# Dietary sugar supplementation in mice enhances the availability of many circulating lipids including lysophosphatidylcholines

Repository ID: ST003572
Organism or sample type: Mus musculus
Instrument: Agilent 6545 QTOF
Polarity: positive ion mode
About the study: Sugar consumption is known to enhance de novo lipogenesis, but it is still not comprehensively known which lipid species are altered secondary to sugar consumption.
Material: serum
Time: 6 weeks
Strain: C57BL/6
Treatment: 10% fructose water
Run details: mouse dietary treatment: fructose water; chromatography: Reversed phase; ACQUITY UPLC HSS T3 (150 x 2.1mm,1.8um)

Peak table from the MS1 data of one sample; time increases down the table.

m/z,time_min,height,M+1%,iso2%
673.4,3.60,1.5e3,-,-
301.2,3.60,4.2e2,-,-
412.9,3.60,2.8e2,-,-
512.3,3.61,5.4e2,-,-
390.9,3.61,3.3e2,-,-
792.8,3.62,5.2e2,-,-
572.4,3.62,4.5e2,-,-
880.8,3.62,3.0e2,-,-
296.3,3.63,1.4e3,-,-
253.2,3.63,9.1e2,-,-
530.4,3.63,3.4e2,-,-
516.4,3.64,9.0e2,32,-
566.3,3.64,3.5e2,-,-
571.3,3.66,1.5e3,-,-
315.3,3.66,1.2e3,-,-
590.3,3.66,1.1e3,32,-
286.3,3.69,1.3e3,-,-
284.3,3.69,4.9e2,-,-
269.3,3.70,6.1e2,-,-
578.4,3.70,4.5e2,-,-
300.3,3.70,3.5e2,-,-
584.4,3.71,1.2e3,34,-
804.5,3.71,3.0e2,-,-
542.3,3.72,5.2e2,-,-
406.3,3.72,3.1e2,-,-
620.4,3.73,4.2e2,-,-
442.4,3.74,5.1e2,-,-
226.3,3.74,3.2e2,-,-
214.9,3.78,3.3e2,-,-
242.9,3.79,3.7e2,-,-
814.1,3.79,6.7e2,-,-
576.4,3.79,4.7e2,-,-
777.3,3.79,4.6e2,-,-
792.1,3.80,6.7e2,-,-
412.9,3.80,3.0e2,-,-
332.3,3.81,9.9e2,-,-
540.3,3.81,7.6e2,-,-
764.3,3.82,5.0e2,-,-
804.5,3.82,3.2e2,-,-
614.2,3.83,1.1e3,50,-
362.3,3.83,7.1e2,-,-
511.4,3.83,5.9e2,-,-
448.3,3.83,4.7e2,-,-
763.3,3.85,1.0e3,-,-
749.3,3.86,1.2e3,49,-
265.3,3.86,6.7e2,-,-
253.2,3.86,3.9e2,-,-
562.4,3.87,6.9e2,-,-
175.1,3.87,6.0e2,-,-
532.4,3.87,5.0e2,-,-
617.4,3.89,8.2e2,37,-
742.3,3.89,9.8e2,29,-
566.3,3.90,1.8e3,32,-
467.4,3.90,6.4e2,-,-
554.3,3.90,4.2e2,-,-
526.3,3.93,3.9e2,-,-
742.4,3.94,5.4e2,-,-
756.4,3.94,3.5e2,-,-
300.3,3.94,3.5e2,-,-
655.3,3.94,1.2e3,45,-
424.3,3.95,9.2e2,-,-
590.4,3.95,4.3e2,-,-
258.3,3.95,3.5e2,-,-
716.4,3.95,3.3e2,-,-
488.4,3.96,5.0e2,-,-
804.5,3.97,3.9e2,-,-
445.3,3.97,3.4e2,-,-
423.3,3.98,1.3e3,-,-
482.3,3.98,1.0e3,-,-
848.5,3.98,2.8e2,-,-
568.4,3.98,5.3e2,-,-
283.2,3.98,4.0e2,-,-
444.3,4.00,3.8e2,-,-
502.3,4.05,7.0e2,-,-
466.4,4.06,4.4e2,-,-
718.3,4.07,1.0e3,-,-
524.9,4.07,4.1e2,-,-
258.3,4.07,3.8e2,-,-
401.3,4.08,6.5e2,-,-
372.3,4.08,2.9e2,-,-
380.3,4.08,4.7e2,-,-
501.4,4.10,3.5e2,-,-
239.1,4.10,3.3e2,-,-
474.1,4.12,5.7e2,-,-
293.3,4.13,4.8e2,-,-
195.1,4.13,3.9e2,-,-
548.3,4.13,1.2e3,-,-
372.2,4.13,9.9e2,-,-
535.3,4.13,4.3e2,-,-
447.2,4.14,1.2e3,-,-
422.4,4.14,5.8e2,-,-
390.9,4.15,2.9e2,-,-
353.3,4.16,6.4e2,-,-
464.2,4.16,4.9e2,-,-
534.3,4.17,1.5e3,-,-
425.8,4.17,3.0e2,-,-
502.9,4.17,2.9e2,-,-
357.3,4.18,3.7e2,-,-
549.3,4.18,3.5e2,-,-
716.4,4.18,2.8e2,-,-
151.1,4.19,3.8e2,-,-
313.2,4.21,3.1e2,-,-
308.3,4.22,5.2e2,-,-
942.6,4.22,4.2e2,-,-
480.8,4.22,3.2e2,-,-
898.6,4.23,6.4e2,-,-
1496.6,4.23,3.5e2,-,-
298.3,4.23,4.7e2,-,-
480.3,4.23,4.6e2,-,-
1518.6,4.23,3.3e2,-,-
478.3,4.24,1.4e3,40,-
458.3,4.24,5.9e2,-,-
892.5,4.24,3.2e2,-,-
683.4,4.26,4.2e2,-,-
1474.7,4.26,3.1e2,-,-
412.9,4.27,3.4e2,-,-
184.1,4.28,4.5e2,-,-
214.9,4.28,3.7e2,-,-
854.6,4.28,8.9e2,50,-
247.2,4.28,5.3e2,-,-
683.9,4.28,4.1e2,-,-
705.4,4.28,3.6e2,-,-
566.8,4.29,2.9e2,-,-
704.9,4.30,3.7e2,-,-
293.2,4.31,3.6e2,-,-
436.3,4.32,3.2e2,-,-
283.3,4.33,4.1e2,-,-
588.8,4.34,3.8e2,-,-
616.5,4.34,3.2e2,-,-
1342.7,4.35,3.2e2,-,-
284.3,4.37,7.0e2,-,-
811.6,4.37,5.9e2,-,-
661.4,4.37,5.9e2,-,-
661.9,4.37,5.1e2,-,-
302.3,4.37,4.1e2,-,-
508.3,4.39,1.1e3,-,-
572.4,4.42,2.8e2,-,-
810.6,4.42,1.3e3,-,-
639.9,4.42,7.3e2,-,-
456.2,4.42,4.6e2,-,-
516.4,4.43,4.1e2,-,-
639.4,4.44,7.9e2,-,-
326.4,4.44,4.5e2,-,-
732.5,4.44,4.2e2,-,-
327.1,4.45,6.4e2,-,-
431.2,4.45,4.9e2,-,-
704.9,4.45,4.0e2,-,-
529.4,4.47,1.6e3,37,-
515.4,4.47,1.1e3,-,-
617.4,4.47,1.0e3,44,-
688.5,4.47,9.5e2,-,-
617.9,4.47,8.0e2,-,-
543.4,4.47,7.2e2,-,-
373.4,4.47,3.7e2,-,-
484.4,4.47,3.6e2,-,-
1342.7,4.47,3.4e2,-,-
330.3,4.48,1.6e3,-,-
990.7,4.48,3.0e2,-,-
1496.6,4.49,3.0e2,-,-
372.3,4.50,1.4e3,-,-
394.3,4.50,7.1e2,-,-
354.3,4.50,6.0e2,-,-
1474.7,4.50,3.2e2,-,-
616.5,4.50,3.0e2,-,-
459.5,4.51,7.1e2,-,-
689.5,4.51,3.4e2,-,-
331.3,4.52,4.5e2,-,-
265.3,4.53,5.5e2,-,-
518.3,4.53,4.4e2,-,-
595.4,4.54,1.1e3,35,-
595.9,4.54,7.7e2,-,-
1078.8,4.54,3.4e2,-,-
290.2,4.54,3.3e2,-,-
723.5,4.55,1.1e3,-,-
390.9,4.55,3.6e2,-,-
588.8,4.55,3.2e2,-,-
644.5,4.56,1.3e3,-,-
1172.7,4.56,3.4e2,-,-
499.3,4.57,3.1e2,-,-
748.8,4.58,9.5e2,-,-
370.1,4.58,5.9e2,-,-
1128.7,4.59,5.1e2,68,-
287.2,4.59,4.3e2,-,-
568.3,4.59,4.1e2,-,-
848.5,4.59,3.2e2,-,-
645.5,4.61,5.5e2,-,-
574.4,4.61,4.6e2,-,-
601.5,4.61,7.9e2,-,-
672.3,4.61,3.9e2,-,-
369.1,4.63,1.7e3,-,-
383.1,4.63,1.2e3,-,-
573.9,4.63,9.1e2,-,-
579.3,4.63,6.2e2,-,-
293.2,4.63,3.4e2,-,-
293.1,4.64,8.3e2,-,-
492.2,4.64,5.0e2,-,-
286.3,4.64,3.9e2,-,-
228.2,4.64,3.0e2,-,-
551.8,4.65,8.5e2,-,-
1085.7,4.65,5.1e2,-,-
